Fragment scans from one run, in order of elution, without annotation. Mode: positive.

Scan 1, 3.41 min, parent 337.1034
| mz | I(rel) |
| ----- | ----- |
| 337.105 | 100 |
| 307.091 | 9 |
| 317.068 | 9 |
| 101.022 | 8 |
| 174.059 | 8 |
| 226.074 | 8 |
| 322.100 | 8 |
| 327.145 | 7 |
| 177.052 | 7 |
| 81.032 | 6 |
| 127.041 | 6 |
| 207.065 | 6 |
| 265.018 | 6 |
| 283.103 | 6 |

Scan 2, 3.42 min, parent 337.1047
| mz | I(rel) |
| ----- | ----- |
| 337.105 | 100 |
| 177.055 | 17 |
| 85.027 | 11 |
| 316.349 | 8 |
| 213.080 | 8 |
| 312.933 | 7 |
| 294.948 | 7 |
| 330.096 | 7 |
| 160.976 | 7 |
| 272.068 | 7 |
| 165.065 | 7 |
| 319.936 | 6 |
| 231.144 | 6 |
| 175.037 | 6 |

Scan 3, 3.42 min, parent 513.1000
| mz | I(rel) |
| ----- | ----- |
| 513.105 | 100 |
| 177.052 | 41 |
| 337.053 | 32 |
| 348.108 | 15 |
| 93.073 | 15 |
| 510.176 | 14 |
| 162.846 | 13 |
| 510.283 | 13 |
| 164.084 | 12 |
| 178.058 | 12 |
| 129.055 | 11 |
| 430.795 | 10 |
| 199.044 | 10 |
| 390.435 | 10 |

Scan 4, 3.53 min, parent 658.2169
| mz | I(rel) |
| ----- | ----- |
| 635.203 | 100 |
| 485.183 | 35 |
| 617.189 | 24 |
| 607.210 | 24 |
| 636.206 | 18 |
| 589.194 | 17 |
| 392.143 | 17 |
| 393.153 | 15 |
| 389.163 | 14 |
| 390.168 | 12 |
| 653.212 | 11 |
| 638.231 | 10 |
| 371.153 | 10 |
| 467.191 | 10 |

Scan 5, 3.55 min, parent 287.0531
| mz | I(rel) |
| ----- | ----- |
| 287.053 | 100 |
| 262.947 | 7 |
| 209.147 | 6 |
| 116.989 | 6 |
| 213.048 | 6 |
| 193.164 | 5 |
| 249.129 | 5 |
| 123.081 | 5 |
| 153.028 | 5 |
| 195.102 | 5 |
| 270.158 | 5 |
| 253.022 | 5 |
| 85.105 | 4 |
| 137.130 | 4 |

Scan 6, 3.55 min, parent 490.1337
| mz | I(rel) |
| ----- | ----- |
| 242.079 | 100 |
| 490.133 | 39 |
| 177.055 | 15 |
| 162.054 | 13 |
| 243.086 | 12 |
| 325.110 | 7 |
| 145.023 | 5 |
| 244.083 | 5 |
| 227.055 | 4 |
| 325.072 | 3 |
| 480.651 | 3 |
| 149.097 | 2 |
| 162.022 | 2 |
| 261.069 | 2 |

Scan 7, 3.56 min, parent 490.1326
| mz | I(rel) |
| ----- | ----- |
| 242.081 | 100 |
| 490.135 | 30 |
| 177.052 | 24 |
| 243.084 | 13 |
| 145.027 | 6 |
| 162.055 | 6 |
| 149.058 | 5 |
| 196.076 | 4 |
| 472.194 | 4 |
| 244.084 | 4 |
| 404.140 | 3 |
| 352.135 | 3 |
| 105.032 | 3 |
| 365.232 | 3 |

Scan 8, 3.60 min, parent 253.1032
| mz | I(rel) |
| ----- | ----- |
| 253.101 | 100 |
| 123.042 | 67 |
| 137.056 | 64 |
| 179.071 | 41 |
| 234.923 | 18 |
| 155.012 | 14 |
| 167.109 | 14 |
| 201.033 | 13 |
| 134.995 | 12 |
| 210.151 | 12 |
| 196.091 | 11 |
| 164.080 | 10 |
| 216.942 | 10 |
| 244.999 | 10 |

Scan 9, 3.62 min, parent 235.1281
| mz | I(rel) |
| ----- | ----- |
| 235.128 | 100 |
| 176.055 | 11 |
| 231.981 | 11 |
| 224.015 | 8 |
| 197.044 | 7 |
| 213.905 | 7 |
| 230.996 | 6 |
| 118.038 | 6 |
| 219.929 | 6 |
| 177.128 | 4 |

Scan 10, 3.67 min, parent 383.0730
| mz | I(rel) |
| ----- | ----- |
| 105.032 | 100 |
| 383.071 | 11 |
| 257.166 | 11 |
| 360.092 | 7 |
| 158.987 | 7 |
| 167.071 | 7 |
| 243.021 | 6 |
| 77.038 | 6 |
| 336.090 | 5 |
| 365.142 | 5 |
| 159.113 | 5 |
| 266.974 | 5 |
| 267.071 | 5 |
| 341.077 | 5 |

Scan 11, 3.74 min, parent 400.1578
| mz | I(rel) |
| ----- | ----- |
| 134.059 | 100 |
| 296.112 | 37 |
| 400.160 | 24 |
| 105.034 | 15 |
| 177.056 | 15 |
| 336.754 | 14 |
| 359.871 | 13 |
| 370.996 | 11 |
| 347.255 | 9 |
| 331.083 | 9 |
| 153.055 | 9 |
| 245.059 | 9 |
| 340.084 | 9 |
| 301.134 | 8 |

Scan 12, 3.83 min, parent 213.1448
| mz | I(rel) |
| ----- | ----- |
| 213.144 | 100 |
| 84.959 | 26 |
| 143.992 | 14 |
| 142.985 | 14 |
| 125.982 | 13 |
| 190.001 | 11 |
| 203.021 | 10 |
| 172.966 | 9 |
| 198.973 | 8 |
| 162.005 | 7 |
| 127.981 | 7 |
| 133.103 | 7 |
| 193.946 | 6 |
| 195.137 | 6 |

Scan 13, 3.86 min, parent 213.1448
| mz | I(rel) |
| ----- | ----- |
| 213.146 | 100 |
| 125.985 | 24 |
| 143.995 | 23 |
| 162.005 | 16 |
| 84.960 | 12 |
| 202.945 | 12 |
| 137.094 | 12 |
| 195.115 | 11 |
| 111.043 | 11 |
| 181.086 | 11 |
| 186.052 | 11 |
| 203.016 | 11 |
| 124.975 | 10 |
| 185.026 | 8 |

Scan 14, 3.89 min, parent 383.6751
| mz | I(rel) |
| ----- | ----- |
| 383.675 | 100 |
| 374.671 | 12 |
| 375.172 | 4 |
| 368.668 | 4 |
| 369.677 | 3 |
| 370.179 | 2 |
| 361.172 | 2 |
| 369.172 | 2 |
| 360.681 | 1 |
| 313.135 | 1 |
| 216.062 | 1 |
| 354.673 | 1 |
| 260.135 | 1 |
| 235.104 | 1 |

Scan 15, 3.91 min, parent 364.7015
| mz | I(rel) |
| ----- | ----- |
| 86.096 | 100 |
| 332.174 | 20 |
| 354.155 | 16 |
| 240.043 | 11 |
| 327.686 | 10 |
| 113.065 | 10 |
| 136.078 | 10 |
| 173.094 | 9 |
| 242.115 | 9 |
| 339.175 | 9 |
| 364.701 | 9 |
| 180.081 | 9 |
| 183.152 | 8 |
| 119.047 | 8 |

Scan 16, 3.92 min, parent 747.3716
| mz | I(rel) |
| ----- | ----- |
| 383.676 | 100 |
| 384.176 | 54 |
| 747.367 | 46 |
| 732.366 | 29 |
| 722.386 | 20 |
| 384.673 | 16 |
| 374.673 | 16 |
| 723.386 | 11 |
| 720.372 | 10 |
| 496.215 | 10 |
| 609.301 | 9 |
| 733.367 | 9 |
| 692.363 | 7 |
| 368.671 | 6 |

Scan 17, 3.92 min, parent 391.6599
| mz | I(rel) |
| ----- | ----- |
| 391.663 | 100 |
| 382.654 | 39 |
| 360.146 | 29 |
| 130.067 | 21 |
| 383.155 | 17 |
| 187.093 | 16 |
| 127.038 | 16 |
| 370.149 | 14 |
| 195.802 | 11 |
| 94.039 | 11 |
| 376.657 | 10 |
| 287.010 | 10 |
| 212.076 | 10 |
| 265.039 | 10 |

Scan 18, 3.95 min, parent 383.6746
| mz | I(rel) |
| ----- | ----- |
| 383.674 | 100 |
| 374.670 | 10 |
| 368.666 | 7 |
| 369.174 | 5 |
| 255.963 | 4 |
| 279.134 | 3 |
| 312.151 | 3 |
| 137.063 | 3 |
| 153.053 | 3 |
| 239.074 | 3 |
| 355.113 | 2 |
| 149.072 | 2 |
| 216.125 | 2 |
| 314.141 | 2 |

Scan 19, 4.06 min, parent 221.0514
| mz | I(rel) |
| ----- | ----- |
| 219.047 | 100 |
| 198.037 | 73 |
| 177.051 | 62 |
| 207.041 | 50 |
| 153.018 | 38 |
| 189.029 | 37 |
| 210.043 | 35 |
| 205.147 | 28 |
| 192.009 | 27 |
| 129.068 | 25 |
| 125.059 | 23 |
| 90.972 | 22 |
| 176.042 | 22 |
| 199.990 | 21 |

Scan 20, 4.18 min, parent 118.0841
| mz | I(rel) |
| ----- | ----- |
| 118.084 | 100 |
| 105.539 | 17 |
| 115.499 | 9 |
| 100.023 | 8 |

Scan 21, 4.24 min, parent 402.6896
| mz | I(rel) |
| ----- | ----- |
| 402.690 | 100 |
| 130.064 | 12 |
| 388.695 | 3 |
| 389.192 | 2 |
| 353.660 | 2 |
| 353.174 | 2 |
| 338.167 | 2 |
| 339.154 | 2 |
| 311.154 | 1 |
| 332.145 | 1 |
| 339.665 | 1 |
| 261.111 | 1 |
| 393.060 | 1 |
| 394.180 | 1 |

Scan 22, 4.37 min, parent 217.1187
| mz | I(rel) |
| ----- | ----- |
| 217.116 | 100 |
| 175.026 | 52 |
| 193.053 | 23 |
| 182.007 | 14 |
| 174.972 | 12 |
| 152.023 | 12 |
| 182.104 | 12 |
| 172.093 | 11 |
| 195.050 | 11 |
| 184.025 | 10 |
| 170.037 | 10 |
| 215.020 | 8 |
| 194.908 | 8 |
| 158.058 | 7 |

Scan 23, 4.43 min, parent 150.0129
| mz | I(rel) |
| ----- | ----- |
| 150.013 | 100 |
| 78.998 | 23 |
| 146.026 | 20 |
| 122.021 | 17 |
| 99.004 | 15 |
| 93.070 | 12 |
| 105.025 | 11 |
| 131.049 | 10 |
| 132.005 | 5 |

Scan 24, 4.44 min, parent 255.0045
| mz | I(rel) |
| ----- | ----- |
| 255.005 | 100 |
| 164.003 | 13 |
| 252.945 | 10 |
| 222.068 | 9 |
| 230.935 | 9 |
| 163.142 | 8 |
| 137.132 | 8 |
| 175.030 | 8 |
| 216.926 | 7 |
| 237.016 | 7 |
| 252.977 | 7 |
| 199.924 | 7 |
| 226.080 | 7 |
| 234.937 | 7 |

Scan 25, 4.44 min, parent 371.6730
| mz | I(rel) |
| ----- | ----- |
| 371.674 | 100 |
| 360.087 | 10 |
| 349.664 | 9 |
| 362.667 | 7 |
| 326.660 | 7 |
| 350.674 | 6 |
| 335.659 | 6 |
| 340.655 | 5 |
| 349.822 | 4 |
| 295.150 | 4 |
| 327.154 | 4 |
| 185.071 | 4 |
| 343.041 | 4 |
| 311.063 | 3 |

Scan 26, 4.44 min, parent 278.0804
| mz | I(rel) |
| ----- | ----- |
| 233.022 | 100 |
| 235.022 | 49 |
| 234.954 | 15 |
| 236.020 | 13 |
| 235.943 | 11 |
| 120.980 | 10 |
| 253.956 | 9 |
| 234.023 | 9 |
| 231.926 | 8 |
| 248.936 | 8 |
| 159.115 | 7 |
| 175.040 | 7 |
| 230.928 | 7 |
| 213.893 | 6 |

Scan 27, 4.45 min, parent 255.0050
| mz | I(rel) |
| ----- | ----- |
| 255.002 | 100 |
| 252.946 | 30 |
| 160.105 | 11 |
| 185.953 | 10 |
| 201.111 | 10 |
| 175.165 | 9 |
| 203.113 | 9 |
| 166.094 | 9 |
| 194.096 | 8 |
| 231.153 | 8 |
| 111.045 | 7 |
| 209.057 | 7 |
| 195.086 | 6 |
| 201.920 | 6 |

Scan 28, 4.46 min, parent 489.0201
| mz | I(rel) |
| ----- | ----- |
| 255.005 | 100 |
| 257.002 | 45 |
| 371.677 | 24 |
| 273.015 | 20 |
| 256.009 | 12 |
| 275.012 | 7 |
| 372.174 | 7 |
| 258.999 | 5 |
| 258.003 | 5 |
| 161.059 | 4 |
| 445.223 | 4 |
| 296.030 | 3 |
| 427.213 | 3 |
| 349.665 | 3 |

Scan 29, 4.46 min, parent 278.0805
| mz | I(rel) |
| ----- | ----- |
| 233.023 | 100 |
| 235.020 | 38 |
| 234.022 | 18 |
| 161.969 | 7 |
| 180.950 | 6 |
| 220.128 | 5 |
| 257.003 | 5 |
| 165.123 | 5 |
| 161.128 | 5 |
| 213.904 | 5 |
| 178.065 | 5 |
| 121.023 | 4 |
| 159.971 | 4 |
| 205.002 | 4 |

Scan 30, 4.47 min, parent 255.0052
| mz | I(rel) |
| ----- | ----- |
| 255.005 | 100 |
| 234.934 | 13 |
| 203.098 | 9 |
| 233.081 | 9 |
| 173.012 | 9 |
| 189.041 | 7 |
| 224.088 | 7 |
| 112.993 | 6 |
| 242.946 | 6 |
| 184.970 | 5 |
| 143.052 | 5 |
| 179.098 | 5 |
| 200.922 | 5 |
| 94.016 | 5 |

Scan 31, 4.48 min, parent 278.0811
| mz | I(rel) |
| ----- | ----- |
| 233.023 | 100 |
| 235.020 | 65 |
| 234.026 | 19 |
| 176.101 | 9 |
| 254.001 | 7 |
| 237.885 | 6 |
| 275.104 | 6 |
| 242.018 | 6 |
| 202.126 | 5 |
| 191.146 | 5 |
| 154.939 | 5 |
| 165.118 | 5 |
| 177.044 | 5 |
| 198.949 | 5 |

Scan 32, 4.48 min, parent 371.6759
| mz | I(rel) |
| ----- | ----- |
| 371.674 | 100 |
| 343.080 | 28 |
| 341.160 | 12 |
| 328.050 | 11 |
| 315.092 | 9 |
| 370.165 | 8 |
| 177.056 | 8 |
| 271.007 | 8 |
| 299.050 | 8 |
| 349.673 | 7 |
| 292.128 | 6 |
| 172.015 | 6 |
| 314.080 | 6 |
| 335.680 | 6 |

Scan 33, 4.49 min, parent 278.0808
| mz | I(rel) |
| ----- | ----- |
| 233.023 | 100 |
| 235.023 | 59 |
| 254.976 | 25 |
| 216.970 | 19 |
| 234.952 | 17 |
| 157.035 | 13 |
| 236.949 | 12 |
| 251.028 | 12 |
| 197.989 | 11 |
| 266.758 | 11 |
| 253.970 | 10 |
| 186.939 | 10 |
| 153.125 | 10 |
| 230.941 | 10 |

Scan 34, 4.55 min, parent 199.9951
| mz | I(rel) |
| ----- | ----- |
| 181.121 | 100 |
| 176.979 | 50 |
| 199.995 | 46 |
| 175.970 | 28 |
| 125.057 | 18 |
| 178.963 | 14 |
| 194.987 | 14 |
| 174.012 | 12 |
| 123.085 | 11 |
| 137.130 | 11 |
| 162.934 | 10 |
| 106.996 | 10 |
| 125.004 | 10 |
| 101.063 | 9 |

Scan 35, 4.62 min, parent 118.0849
| mz | I(rel) |
| ----- | ----- |
| 118.084 | 100 |
| 89.911 | 9 |
| 97.994 | 6 |
| 114.019 | 4 |

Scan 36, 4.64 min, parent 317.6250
| mz | I(rel) |
| ----- | ----- |
| 283.102 | 100 |
| 229.098 | 75 |
| 243.100 | 44 |
| 222.090 | 33 |
| 252.098 | 31 |
| 274.098 | 27 |
| 220.091 | 27 |
| 294.106 | 25 |
| 261.112 | 24 |
| 265.078 | 24 |
| 257.068 | 23 |
| 161.062 | 22 |
| 135.082 | 21 |
| 286.112 | 21 |

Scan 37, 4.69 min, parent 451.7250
| mz | I(rel) |
| ----- | ----- |
| 451.726 | 100 |
| 319.161 | 7 |
| 437.724 | 7 |
| 352.676 | 7 |
| 438.223 | 6 |
| 346.164 | 6 |
| 244.096 | 5 |
| 282.152 | 5 |
| 388.665 | 5 |
| 177.053 | 4 |
| 387.143 | 4 |
| 388.189 | 4 |
| 179.074 | 4 |
| 388.697 | 4 |

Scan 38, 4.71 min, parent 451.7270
| mz | I(rel) |
| ----- | ----- |
| 451.725 | 100 |
| 402.706 | 16 |
| 410.202 | 6 |
| 130.066 | 5 |
| 296.126 | 5 |
| 310.136 | 4 |
| 395.184 | 4 |
| 352.676 | 4 |
| 434.740 | 4 |
| 437.720 | 4 |
| 261.117 | 3 |
| 270.124 | 3 |
| 279.126 | 3 |
| 367.681 | 3 |

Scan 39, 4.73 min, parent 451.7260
| mz | I(rel) |
| ----- | ----- |
| 451.725 | 100 |
| 352.674 | 6 |
| 402.706 | 5 |
| 296.134 | 4 |
| 305.159 | 4 |
| 370.887 | 4 |
| 344.156 | 4 |
| 404.096 | 4 |
| 381.180 | 4 |
| 297.141 | 3 |
| 424.191 | 3 |
| 431.127 | 3 |
| 262.123 | 3 |
| 331.129 | 3 |

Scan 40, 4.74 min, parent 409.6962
| mz | I(rel) |
| ----- | ----- |
| 409.696 | 100 |
| 130.063 | 11 |
| 388.890 | 3 |
| 395.695 | 2 |
| 345.162 | 2 |
| 396.199 | 2 |
| 341.155 | 1 |
| 339.161 | 1 |
| 283.117 | 1 |
| 401.191 | 1 |
| 369.225 | 1 |
| 338.163 | 1 |
| 170.057 | 1 |
| 396.082 | 1 |

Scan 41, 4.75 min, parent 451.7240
| mz | I(rel) |
| ----- | ----- |
| 451.726 | 100 |
| 295.144 | 5 |
| 352.671 | 4 |
| 437.723 | 4 |
| 438.230 | 3 |
| 267.135 | 3 |
| 316.016 | 3 |
| 196.029 | 2 |
| 315.657 | 2 |
| 409.703 | 2 |
| 252.117 | 2 |
| 248.994 | 2 |
| 286.986 | 2 |
| 231.063 | 2 |

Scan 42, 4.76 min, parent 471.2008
| mz | I(rel) |
| ----- | ----- |
| 471.196 | 100 |
| 425.191 | 46 |
| 161.059 | 45 |
| 213.065 | 17 |
| 469.133 | 17 |
| 427.218 | 16 |
| 453.185 | 16 |
| 244.063 | 14 |
| 135.078 | 13 |
| 159.047 | 13 |
| 468.139 | 13 |
| 165.091 | 12 |
| 120.082 | 11 |
| 407.200 | 11 |

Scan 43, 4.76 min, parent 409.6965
| mz | I(rel) |
| ----- | ----- |
| 409.696 | 100 |
| 370.882 | 9 |
| 345.664 | 8 |
| 369.100 | 7 |
| 395.102 | 7 |
| 404.463 | 7 |
| 385.121 | 7 |
| 388.889 | 7 |
| 345.170 | 7 |
| 351.156 | 6 |
| 380.148 | 6 |
| 130.057 | 6 |
| 321.698 | 6 |
| 379.143 | 6 |

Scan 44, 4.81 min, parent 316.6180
| mz | I(rel) |
| ----- | ----- |
| 282.092 | 100 |
| 294.100 | 17 |
| 291.096 | 13 |
| 305.104 | 8 |
| 149.057 | 7 |
| 315.083 | 7 |
| 251.090 | 6 |
| 268.094 | 5 |
| 238.086 | 4 |
| 287.097 | 4 |
| 285.095 | 4 |
| 303.102 | 4 |
| 224.087 | 4 |
| 273.088 | 4 |

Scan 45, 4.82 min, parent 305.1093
| mz | I(rel) |
| ----- | ----- |
| 282.093 | 100 |
| 212.072 | 15 |
| 259.094 | 13 |
| 294.092 | 13 |
| 175.050 | 11 |
| 219.891 | 10 |
| 284.081 | 10 |
| 283.087 | 10 |
| 287.223 | 10 |
| 125.092 | 9 |
| 288.081 | 9 |
| 177.132 | 9 |
| 249.118 | 9 |
| 193.085 | 9 |

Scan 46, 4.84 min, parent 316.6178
| mz | I(rel) |
| ----- | ----- |
| 282.093 | 100 |
| 294.100 | 16 |
| 273.086 | 10 |
| 291.096 | 9 |
| 149.058 | 8 |
| 260.098 | 5 |
| 305.109 | 5 |
| 95.011 | 5 |
| 220.093 | 4 |
| 283.100 | 4 |
| 285.103 | 4 |
| 199.072 | 4 |
| 215.083 | 3 |
| 221.084 | 3 |

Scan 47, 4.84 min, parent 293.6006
| mz | I(rel) |
| ----- | ----- |
| 282.092 | 100 |
| 291.098 | 19 |
| 162.125 | 18 |
| 188.070 | 14 |
| 207.956 | 14 |
| 282.798 | 13 |
| 229.077 | 13 |
| 264.925 | 13 |
| 233.089 | 12 |
| 221.083 | 11 |
| 263.755 | 11 |
| 131.087 | 10 |
| 205.977 | 9 |
| 250.109 | 9 |

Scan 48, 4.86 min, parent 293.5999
| mz | I(rel) |
| ----- | ----- |
| 282.095 | 100 |
| 285.103 | 26 |
| 273.076 | 14 |
| 255.163 | 13 |
| 229.095 | 13 |
| 198.082 | 12 |
| 272.109 | 11 |
| 202.060 | 11 |
| 194.078 | 10 |
| 283.094 | 10 |
| 291.106 | 10 |
| 181.109 | 10 |
| 261.093 | 10 |
| 290.120 | 10 |

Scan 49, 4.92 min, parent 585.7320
| mz | I(rel) |
| ----- | ----- |
| 585.727 | 100 |
| 130.064 | 24 |
| 340.114 | 19 |
| 450.173 | 12 |
| 301.129 | 9 |
| 436.666 | 7 |
| 428.180 | 6 |
| 529.188 | 6 |
| 230.083 | 6 |
| 493.197 | 6 |
| 464.168 | 6 |
| 340.050 | 5 |
| 358.143 | 5 |
| 530.207 | 5 |

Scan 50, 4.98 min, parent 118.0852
| mz | I(rel) |
| ----- | ----- |
| 118.085 | 100 |
| 76.024 | 11 |

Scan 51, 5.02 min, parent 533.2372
| mz | I(rel) |
| ----- | ----- |
| 533.242 | 100 |
| 409.196 | 46 |
| 161.058 | 39 |
| 171.078 | 26 |
| 515.234 | 26 |
| 229.120 | 24 |
| 369.208 | 20 |
| 236.156 | 19 |
| 437.185 | 19 |
| 95.047 | 19 |
| 412.224 | 19 |
| 497.547 | 18 |
| 135.084 | 18 |
| 411.217 | 17 |

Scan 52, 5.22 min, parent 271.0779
| mz | I(rel) |
| ----- | ----- |
| 233.038 | 100 |
| 251.040 | 35 |
| 242.051 | 26 |
| 212.075 | 20 |
| 241.026 | 20 |
| 252.063 | 17 |
| 232.057 | 16 |
| 233.249 | 16 |
| 176.036 | 16 |
| 222.006 | 16 |
| 228.998 | 16 |
| 184.996 | 14 |
| 233.878 | 13 |
| 244.028 | 13 |

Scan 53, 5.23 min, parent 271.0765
| mz | I(rel) |
| ----- | ----- |
| 233.038 | 100 |
| 242.042 | 47 |
| 252.055 | 44 |
| 251.038 | 35 |
| 257.060 | 34 |
| 236.010 | 28 |
| 241.049 | 28 |
| 219.038 | 21 |
| 222.080 | 20 |
| 248.056 | 20 |
| 210.037 | 17 |
| 260.009 | 17 |
| 262.115 | 16 |
| 207.086 | 16 |

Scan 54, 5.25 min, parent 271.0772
| mz | I(rel) |
| ----- | ----- |
| 233.035 | 100 |
| 257.066 | 55 |
| 252.060 | 52 |
| 203.027 | 43 |
| 242.047 | 42 |
| 236.021 | 35 |
| 179.994 | 31 |
| 199.022 | 31 |
| 204.016 | 31 |
| 232.202 | 31 |
| 227.029 | 30 |
| 238.922 | 30 |
| 189.023 | 29 |
| 242.023 | 27 |

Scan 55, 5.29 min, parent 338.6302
| mz | I(rel) |
| ----- | ----- |
| 313.071 | 100 |
| 337.100 | 76 |
| 98.974 | 72 |
| 234.091 | 67 |
| 176.023 | 55 |
| 285.078 | 50 |
| 158.012 | 50 |
| 243.094 | 46 |
| 134.996 | 40 |
| 216.110 | 34 |
| 252.101 | 33 |
| 116.984 | 31 |
| 273.106 | 29 |
| 135.079 | 28 |

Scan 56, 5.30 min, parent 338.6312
| mz | I(rel) |
| ----- | ----- |
| 98.975 | 100 |
| 337.103 | 85 |
| 158.010 | 67 |
| 216.113 | 66 |
| 234.089 | 63 |
| 243.093 | 63 |
| 252.105 | 47 |
| 176.021 | 47 |
| 313.069 | 45 |
| 135.076 | 44 |
| 116.985 | 43 |
| 282.114 | 41 |
| 81.031 | 39 |
| 273.105 | 38 |

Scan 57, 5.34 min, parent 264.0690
| mz | I(rel) |
| ----- | ----- |
| 234.048 | 100 |
| 239.934 | 58 |
| 244.025 | 45 |
| 241.057 | 44 |
| 107.087 | 35 |
| 217.032 | 35 |
| 250.061 | 35 |
| 183.009 | 33 |
| 196.025 | 31 |
| 203.067 | 30 |
| 235.028 | 30 |
| 189.014 | 28 |
| 203.165 | 28 |
| 211.006 | 28 |

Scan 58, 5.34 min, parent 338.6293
| mz | I(rel) |
| ----- | ----- |
| 337.103 | 100 |
| 135.079 | 19 |
| 98.975 | 19 |
| 234.091 | 14 |
| 134.993 | 13 |
| 221.065 | 12 |
| 314.916 | 11 |
| 129.130 | 10 |
| 158.015 | 10 |
| 245.086 | 10 |
| 282.106 | 9 |
| 337.059 | 9 |
| 225.087 | 9 |
| 186.111 | 9 |

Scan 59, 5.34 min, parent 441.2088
| mz | I(rel) |
| ----- | ----- |
| 441.206 | 100 |
| 245.139 | 19 |
| 378.970 | 17 |
| 267.118 | 14 |
| 377.937 | 12 |
| 419.094 | 12 |
| 191.061 | 11 |
| 401.654 | 10 |
| 187.074 | 10 |
| 197.075 | 10 |
| 277.172 | 9 |
| 300.047 | 9 |
| 439.034 | 9 |
| 192.072 | 9 |

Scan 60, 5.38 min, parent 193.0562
| mz | I(rel) |
| ----- | ----- |
| 170.041 | 100 |
| 179.046 | 58 |
| 193.056 | 30 |
| 161.023 | 12 |
| 170.083 | 11 |
| 167.068 | 11 |
| 169.055 | 10 |
| 107.046 | 10 |
| 168.954 | 9 |
| 128.017 | 8 |
| 175.074 | 8 |
| 188.967 | 8 |
| 171.010 | 7 |
| 135.116 | 6 |

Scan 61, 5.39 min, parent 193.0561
| mz | I(rel) |
| ----- | ----- |
| 193.057 | 100 |
| 179.045 | 40 |
| 170.042 | 24 |
| 155.084 | 20 |
| 161.039 | 15 |
| 157.026 | 14 |
| 161.017 | 13 |
| 135.029 | 13 |
| 155.067 | 13 |
| 183.086 | 13 |
| 168.058 | 12 |
| 158.062 | 11 |
| 170.022 | 11 |
| 173.050 | 11 |

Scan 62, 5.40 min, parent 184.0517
| mz | I(rel) |
| ----- | ----- |
| 179.045 | 100 |
| 159.966 | 22 |
| 155.078 | 13 |
| 170.037 | 12 |
| 180.061 | 11 |
| 97.967 | 10 |
| 137.966 | 9 |
| 178.968 | 9 |
| 172.965 | 8 |
| 161.036 | 8 |
| 140.990 | 7 |
| 177.979 | 6 |
| 84.960 | 6 |
| 156.046 | 6 |

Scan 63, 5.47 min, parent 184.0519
| mz | I(rel) |
| ----- | ----- |
| 170.041 | 100 |
| 161.034 | 56 |
| 182.052 | 28 |
| 179.045 | 16 |
| 152.030 | 11 |
| 143.025 | 11 |
| 129.065 | 10 |
| 155.084 | 10 |
| 133.042 | 8 |
| 141.956 | 7 |
| 161.162 | 7 |
| 178.982 | 7 |
| 142.978 | 7 |
| 157.065 | 7 |

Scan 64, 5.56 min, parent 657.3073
| mz | I(rel) |
| ----- | ----- |
| 657.308 | 100 |
| 413.178 | 19 |
| 227.084 | 8 |
| 453.209 | 8 |
| 245.141 | 4 |
| 246.150 | 4 |
| 228.129 | 4 |
| 454.209 | 3 |
| 594.259 | 3 |
| 542.699 | 3 |
| 570.887 | 3 |
| 522.355 | 3 |
| 543.558 | 2 |
| 554.192 | 2 |

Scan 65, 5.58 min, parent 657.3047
| mz | I(rel) |
| ----- | ----- |
| 657.309 | 100 |
| 413.173 | 16 |
| 453.216 | 8 |
| 414.183 | 5 |
| 245.139 | 4 |
| 511.306 | 3 |
| 227.089 | 2 |
| 339.099 | 2 |
| 454.210 | 2 |
| 122.008 | 2 |
| 471.020 | 2 |
| 655.022 | 2 |
| 586.737 | 2 |
| 446.869 | 2 |

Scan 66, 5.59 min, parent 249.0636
| mz | I(rel) |
| ----- | ----- |
| 229.026 | 100 |
| 219.038 | 82 |
| 226.054 | 75 |
| 228.052 | 73 |
| 247.063 | 56 |
| 211.019 | 52 |
| 238.056 | 52 |
| 165.068 | 42 |
| 235.051 | 42 |
| 181.020 | 41 |
| 204.873 | 41 |
| 243.052 | 40 |
| 203.069 | 39 |
| 168.045 | 38 |

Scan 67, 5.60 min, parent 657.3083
| mz | I(rel) |
| ----- | ----- |
| 657.308 | 100 |
| 413.177 | 14 |
| 453.206 | 7 |
| 227.085 | 6 |
| 245.136 | 6 |
| 414.179 | 6 |
| 267.124 | 5 |
| 413.139 | 2 |
| 169.071 | 2 |
| 187.095 | 2 |
| 539.902 | 2 |
| 592.766 | 2 |
| 566.977 | 2 |
| 454.655 | 2 |

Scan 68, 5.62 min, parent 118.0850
| mz | I(rel) |
| ----- | ----- |
| 118.086 | 100 |
| 103.996 | 8 |

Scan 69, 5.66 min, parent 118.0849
| mz | I(rel) |
| ----- | ----- |
| 118.085 | 100 |
| 98.972 | 11 |

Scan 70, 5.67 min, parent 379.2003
| mz | I(rel) |
| ----- | ----- |
| 379.199 | 100 |
| 350.162 | 11 |
| 230.079 | 9 |
| 240.124 | 9 |
| 120.044 | 6 |
| 148.073 | 5 |
| 225.103 | 4 |
| 240.092 | 4 |
| 351.163 | 4 |
| 241.130 | 3 |
| 196.074 | 3 |
| 223.123 | 2 |
| 212.103 | 2 |
| 111.041 | 2 |

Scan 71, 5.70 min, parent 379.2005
| mz | I(rel) |
| ----- | ----- |
| 379.199 | 100 |
| 350.170 | 21 |
| 240.121 | 16 |
| 225.103 | 16 |
| 230.080 | 12 |
| 120.045 | 10 |
| 229.087 | 5 |
| 377.665 | 4 |
| 231.087 | 4 |
| 352.160 | 4 |
| 316.899 | 4 |
| 363.081 | 4 |
| 239.125 | 3 |
| 275.084 | 3 |

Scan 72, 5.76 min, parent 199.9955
| mz | I(rel) |
| ----- | ----- |
| 176.977 | 100 |
| 199.994 | 95 |
| 185.048 | 62 |
| 194.991 | 58 |
| 194.051 | 45 |
| 158.000 | 38 |
| 116.975 | 36 |
| 194.861 | 26 |
| 95.932 | 23 |
| 177.059 | 23 |
| 151.018 | 21 |
| 198.104 | 21 |
| 137.131 | 20 |
| 124.998 | 19 |

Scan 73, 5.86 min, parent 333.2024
| mz | I(rel) |
| ----- | ----- |
| 333.201 | 100 |
| 308.912 | 21 |
| 213.927 | 17 |
| 303.113 | 16 |
| 294.919 | 16 |
| 87.054 | 13 |
| 320.057 | 13 |
| 301.906 | 12 |
| 196.110 | 11 |
| 286.883 | 11 |
| 261.019 | 11 |
| 136.045 | 10 |
| 149.060 | 10 |
| 276.910 | 10 |

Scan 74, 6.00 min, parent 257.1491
| mz | I(rel) |
| ----- | ----- |
| 257.151 | 100 |
| 229.040 | 47 |
| 226.028 | 40 |
| 252.952 | 27 |
| 253.940 | 25 |
| 205.044 | 23 |
| 234.046 | 23 |
| 194.023 | 22 |
| 244.074 | 20 |
| 253.073 | 20 |
| 158.080 | 19 |
| 211.183 | 17 |
| 118.040 | 16 |
| 216.036 | 16 |

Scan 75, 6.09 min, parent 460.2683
| mz | I(rel) |
| ----- | ----- |
| 119.084 | 100 |
| 415.211 | 78 |
| 460.267 | 55 |
| 135.079 | 29 |
| 281.135 | 24 |
| 416.214 | 14 |
| 120.087 | 13 |
| 282.139 | 6 |
| 147.065 | 6 |
| 129.055 | 6 |
| 369.709 | 5 |
| 260.091 | 4 |
| 293.905 | 3 |
| 133.069 | 3 |

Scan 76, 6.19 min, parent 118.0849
| mz | I(rel) |
| ----- | ----- |
| 118.083 | 100 |
| 111.044 | 8 |
| 106.986 | 7 |

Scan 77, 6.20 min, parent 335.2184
| mz | I(rel) |
| ----- | ----- |
| 335.217 | 100 |
| 294.922 | 12 |
| 236.169 | 11 |
| 330.920 | 10 |
| 313.035 | 10 |
| 264.169 | 9 |
| 261.096 | 9 |
| 251.012 | 8 |
| 305.119 | 8 |
| 250.884 | 8 |
| 244.972 | 7 |
| 310.670 | 7 |
| 199.083 | 7 |
| 256.084 | 7 |

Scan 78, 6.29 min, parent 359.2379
| mz | I(rel) |
| ----- | ----- |
| 359.240 | 100 |
| 339.394 | 11 |
| 247.276 | 7 |
| 338.901 | 7 |
| 294.366 | 7 |
| 327.938 | 7 |
| 336.992 | 7 |
| 308.912 | 7 |
| 269.916 | 7 |
| 184.091 | 6 |
| 329.882 | 6 |
| 192.015 | 5 |
| 171.165 | 5 |
| 326.068 | 5 |

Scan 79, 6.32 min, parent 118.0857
| mz | I(rel) |
| ----- | ----- |
| 118.086 | 100 |
| 94.023 | 10 |

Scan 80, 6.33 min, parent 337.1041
| mz | I(rel) |
| ----- | ----- |
| 337.100 | 100 |
| 335.222 | 55 |
| 308.918 | 11 |
| 326.914 | 10 |
| 317.965 | 9 |
| 297.924 | 9 |
| 248.936 | 9 |
| 319.151 | 9 |
| 190.118 | 8 |
| 307.032 | 8 |
| 224.890 | 7 |
| 294.920 | 7 |
| 300.909 | 7 |
| 323.979 | 7 |

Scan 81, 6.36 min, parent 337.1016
| mz | I(rel) |
| ----- | ----- |
| 337.101 | 100 |
| 335.217 | 38 |
| 294.915 | 15 |
| 314.921 | 13 |
| 335.148 | 12 |
| 283.931 | 10 |
| 263.186 | 10 |
| 290.893 | 9 |
| 315.995 | 9 |
| 299.898 | 9 |
| 312.893 | 8 |
| 300.081 | 8 |
| 269.931 | 8 |
| 335.175 | 8 |

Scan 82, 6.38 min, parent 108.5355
| mz | I(rel) |
| ----- | ----- |
| 87.007 | 100 |
| 77.999 | 44 |
| 96.011 | 27 |

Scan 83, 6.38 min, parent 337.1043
| mz | I(rel) |
| ----- | ----- |
| 337.105 | 100 |
| 335.223 | 29 |
| 252.974 | 8 |
| 118.993 | 8 |
| 263.093 | 8 |
| 304.906 | 8 |
| 291.057 | 7 |
| 308.901 | 7 |
| 257.030 | 7 |
| 269.920 | 7 |
| 310.038 | 6 |
| 85.101 | 6 |
| 278.931 | 6 |
| 335.186 | 5 |

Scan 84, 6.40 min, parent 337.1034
| mz | I(rel) |
| ----- | ----- |
| 337.106 | 100 |
| 260.912 | 34 |
| 335.220 | 26 |
| 308.908 | 19 |
| 333.162 | 18 |
| 245.964 | 14 |
| 185.909 | 13 |
| 289.935 | 12 |
| 317.062 | 12 |
| 310.127 | 11 |
| 219.013 | 10 |
| 160.055 | 10 |
| 202.135 | 10 |
| 229.092 | 10 |

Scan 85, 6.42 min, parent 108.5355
| mz | I(rel) |
| ----- | ----- |
| 96.008 | 100 |
| 87.001 | 88 |
| 99.010 | 51 |
| 106.126 | 17 |

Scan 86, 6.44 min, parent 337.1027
| mz | I(rel) |
| ----- | ----- |
| 337.101 | 100 |
| 335.217 | 28 |
| 312.921 | 17 |
| 313.977 | 17 |
| 299.872 | 17 |
| 304.075 | 15 |
| 299.900 | 13 |
| 179.119 | 12 |
| 311.030 | 11 |
| 325.164 | 11 |
| 255.021 | 10 |
| 306.909 | 10 |
| 287.842 | 10 |
| 292.903 | 10 |

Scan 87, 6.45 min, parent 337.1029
| mz | I(rel) |
| ----- | ----- |
| 337.104 | 100 |
| 312.930 | 15 |
| 317.145 | 11 |
| 276.894 | 9 |
| 286.865 | 9 |
| 335.215 | 8 |
| 306.103 | 8 |
| 197.017 | 8 |
| 311.899 | 7 |
| 212.919 | 6 |
| 234.853 | 6 |
| 293.212 | 5 |
| 319.221 | 5 |
| 321.400 | 5 |

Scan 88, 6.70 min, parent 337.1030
| mz | I(rel) |
| ----- | ----- |
| 337.103 | 100 |
| 219.063 | 78 |
| 332.894 | 15 |
| 288.934 | 14 |
| 301.135 | 12 |
| 305.853 | 12 |
| 308.896 | 12 |
| 318.855 | 12 |
| 260.904 | 11 |
| 282.930 | 11 |
| 296.870 | 11 |
| 164.077 | 10 |
| 177.019 | 10 |
| 181.057 | 10 |

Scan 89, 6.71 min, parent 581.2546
| mz | I(rel) |
| ----- | ----- |
| 581.260 | 100 |
| 395.167 | 11 |
| 306.293 | 7 |
| 429.874 | 7 |
| 448.303 | 7 |
| 497.483 | 7 |
| 579.251 | 6 |
| 445.955 | 6 |
| 488.470 | 6 |
| 415.760 | 6 |
| 543.593 | 6 |
| 162.916 | 5 |
| 433.210 | 5 |
| 329.009 | 5 |

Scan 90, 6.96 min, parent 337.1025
| mz | I(rel) |
| ----- | ----- |
| 337.104 | 100 |
| 308.912 | 25 |
| 302.904 | 22 |
| 335.219 | 17 |
| 330.948 | 14 |
| 321.233 | 11 |
| 268.917 | 10 |
| 326.909 | 10 |
| 97.099 | 9 |
| 158.959 | 9 |
| 291.897 | 8 |
| 301.985 | 8 |
| 292.052 | 8 |
| 320.881 | 8 |

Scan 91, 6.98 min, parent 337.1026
| mz | I(rel) |
| ----- | ----- |
| 337.101 | 100 |
| 308.905 | 22 |
| 294.916 | 20 |
| 250.957 | 16 |
| 312.924 | 16 |
| 261.887 | 12 |
| 276.905 | 12 |
| 290.897 | 10 |
| 309.941 | 10 |
| 303.908 | 10 |
| 323.737 | 10 |
| 195.995 | 9 |
| 252.959 | 9 |
| 310.929 | 8 |

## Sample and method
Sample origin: Citrus sinensis
Mass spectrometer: maXis 4G
Study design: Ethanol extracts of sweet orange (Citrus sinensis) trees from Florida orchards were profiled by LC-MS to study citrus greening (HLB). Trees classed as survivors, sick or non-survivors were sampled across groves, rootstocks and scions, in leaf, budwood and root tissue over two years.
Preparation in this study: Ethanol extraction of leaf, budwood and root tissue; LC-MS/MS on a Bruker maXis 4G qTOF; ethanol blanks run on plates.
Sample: genotype: rootstock Swingle; disease rating: 5; strain: Valencia scion; material: Roots; extract: ethanol; setting: orchard grove
Study: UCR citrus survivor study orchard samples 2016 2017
